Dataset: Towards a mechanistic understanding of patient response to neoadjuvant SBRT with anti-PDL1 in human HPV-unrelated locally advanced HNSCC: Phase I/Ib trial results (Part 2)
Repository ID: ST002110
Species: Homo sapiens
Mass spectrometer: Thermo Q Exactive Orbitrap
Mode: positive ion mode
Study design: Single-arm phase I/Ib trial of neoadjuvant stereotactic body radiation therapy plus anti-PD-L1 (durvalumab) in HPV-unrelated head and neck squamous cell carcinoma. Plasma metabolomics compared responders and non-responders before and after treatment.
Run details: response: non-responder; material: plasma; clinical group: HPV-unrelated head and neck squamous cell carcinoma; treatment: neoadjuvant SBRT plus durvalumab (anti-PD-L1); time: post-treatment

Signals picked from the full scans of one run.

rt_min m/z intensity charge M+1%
3.73 256.820 6.1e3 - -
3.73 274.881 5.9e3 - -
3.73 123.964 5.8e3 - -
3.73 160.996 5.4e3 - -
3.73 65.019 5.4e3 - -
3.73 137.096 5.1e3 - -
3.73 90.091 5.0e3 - -
3.73 137.948 5.0e3 - -
3.73 164.998 4.9e3 - -
3.73 248.056 4.8e3 - -
3.73 123.091 4.8e3 - -
3.73 116.143 4.8e3 - -
3.73 200.859 4.7e3 - -
3.73 308.816 4.6e3 - -
3.73 112.896 4.6e3 - -
3.73 849.541 4.5e3 - -
3.73 264.852 4.1e3 - -
3.73 223.884 4.1e3 - -
3.73 142.900 3.8e3 - -
3.73 750.406 3.6e3 - -
3.73 154.880 3.6e3 - -
3.73 222.867 3.3e3 - -
3.73 87.092 3.3e3 - -
3.73 129.102 3.3e3 - -
3.73 342.868 2.9e3 - -
3.73 125.107 2.7e3 - -
3.73 242.847 2.7e3 - -
3.73 132.987 2.6e3 - -
3.73 210.888 2.5e3 - -
3.73 258.980 2.5e3 - -
3.73 98.096 2.5e3 - -
3.73 215.125 2.0e3 - -
3.73 261.892 1.9e3 - -
3.73 178.122 1.7e3 - -
3.74 69.045 1.2e5 1 2
3.74 153.139 7.0e4 1 9
3.74 203.933 3.2e4 - -
3.74 122.096 2.3e4 - -
3.74 88.076 2.1e4 - -
3.74 194.117 1.4e4 - -
3.74 150.932 1.3e4 - -
3.74 242.925 1.1e4 - -
3.74 79.990 1.0e4 - -
3.74 110.071 9.3e3 - -
3.74 184.169 8.3e3 - -
3.74 108.081 6.9e3 - -
3.74 123.941 5.6e3 - -
3.74 274.274 5.4e3 - -
3.74 230.894 5.1e3 - -
3.74 276.878 4.4e3 - -
3.74 135.003 3.6e3 - -
3.74 204.934 3.6e3 - -
3.74 178.881 3.4e3 - -
3.74 112.112 3.4e3 - -
3.74 258.889 3.1e3 - -
3.74 113.107 3.1e3 - -
3.74 182.154 3.0e3 - -
3.74 252.195 2.4e3 - -
3.74 874.551 2.4e3 - -
3.74 225.915 2.0e3 - -
3.75 304.299 4.8e4 1 24
3.75 230.248 4.6e4 1 17
3.75 173.201 1.3e4 - -
3.75 194.154 1.2e4 - -
3.75 94.065 7.1e3 - -
3.75 240.232 5.3e3 - -
3.75 227.154 4.3e3 - -
3.75 135.066 4.2e3 - -
3.75 212.201 2.7e3 - -
3.75 846.538 1.6e3 - -
3.76 780.551 1.6e5 1 47
3.76 145.170 9.6e4 - -
3.76 804.550 7.9e4 1 42
3.76 100.112 5.1e4 - -
3.76 140.068 4.0e4 - -
3.76 265.203 3.9e4 - -
3.76 332.331 3.5e4 - -
3.76 725.556 3.2e4 1 35
3.76 828.550 3.0e4 1 45
3.76 830.566 2.9e4 1 45
3.76 542.321 2.5e4 1 31
3.76 284.331 2.5e4 - -
3.76 258.279 2.3e4 - -
3.76 832.581 2.1e4 1 50
3.76 519.324 1.7e4 - -
3.76 796.525 1.3e4 - -
3.76 504.305 8.4e3 1 41
3.76 723.540 7.1e3 - -
3.76 534.295 7.1e3 - -
3.76 862.508 5.8e3 - -
3.76 807.634 5.3e3 - -
3.76 744.553 5.1e3 - -
3.76 675.543 5.1e3 - -
3.76 833.649 4.9e3 - -
3.76 794.060 4.8e3 - -
3.76 836.611 4.2e3 - -
3.76 786.656 3.9e3 - -
3.76 797.586 3.2e3 - -
3.77 169.046 3.9e4 - -
3.77 141.051 2.6e4 - -
